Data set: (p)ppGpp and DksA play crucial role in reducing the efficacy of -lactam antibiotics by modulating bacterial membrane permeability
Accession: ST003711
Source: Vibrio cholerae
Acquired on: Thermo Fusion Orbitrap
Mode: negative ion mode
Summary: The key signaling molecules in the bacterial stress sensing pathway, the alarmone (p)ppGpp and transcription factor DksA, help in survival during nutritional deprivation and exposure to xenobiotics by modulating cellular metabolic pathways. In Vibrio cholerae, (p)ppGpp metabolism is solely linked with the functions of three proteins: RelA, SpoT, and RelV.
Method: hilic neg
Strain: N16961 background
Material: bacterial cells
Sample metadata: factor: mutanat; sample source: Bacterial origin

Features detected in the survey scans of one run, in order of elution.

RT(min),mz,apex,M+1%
20.99,90.9357,2.1e4,-
20.99,436.7526,7.3e3,-
20.99,136.9967,4.3e3,-
21.02,320.7469,2.8e4,-
21.02,324.7415,1.4e4,-
21.02,304.7781,1.4e4,-
21.02,420.7787,6.5e3,-
21.02,172.0628,4.9e3,-
21.02,142.0508,4.5e3,-
21.05,422.7188,9.3e3,-
21.05,434.7553,6.1e3,-
21.05,458.7166,5.1e3,-
21.08,127.0011,3.5e4,-
21.08,248.8114,3.0e4,-
21.08,480.6772,6.4e3,-
21.08,474.6905,6.2e3,-
21.08,572.5816,4.9e3,-
21.08,690.5247,4.7e3,-
21.11,418.7240,1.2e4,-
21.11,550.6190,5.7e3,-
21.11,556.6360,4.5e3,-
21.14,404.7470,1.0e4,-
21.14,520.6778,6.6e3,-
21.14,482.7036,6.2e3,-
21.14,446.7452,5.1e3,-
21.17,322.8015,7.3e3,-
21.17,459.0426,5.7e3,-
21.17,452.6436,5.6e3,-
21.20,230.8403,2.1e4,-
21.20,117.9546,9.0e3,-
21.20,476.6859,7.8e3,-
21.20,435.2697,6.4e3,-
21.20,394.7369,6.1e3,-
21.20,400.6716,5.8e3,-
21.20,534.6459,5.1e3,-
21.20,238.9941,5.0e3,-
21.20,360.7394,4.8e3,-
21.23,376.7134,8.5e3,-
21.23,518.6151,7.1e3,-
21.23,406.7446,5.7e3,-
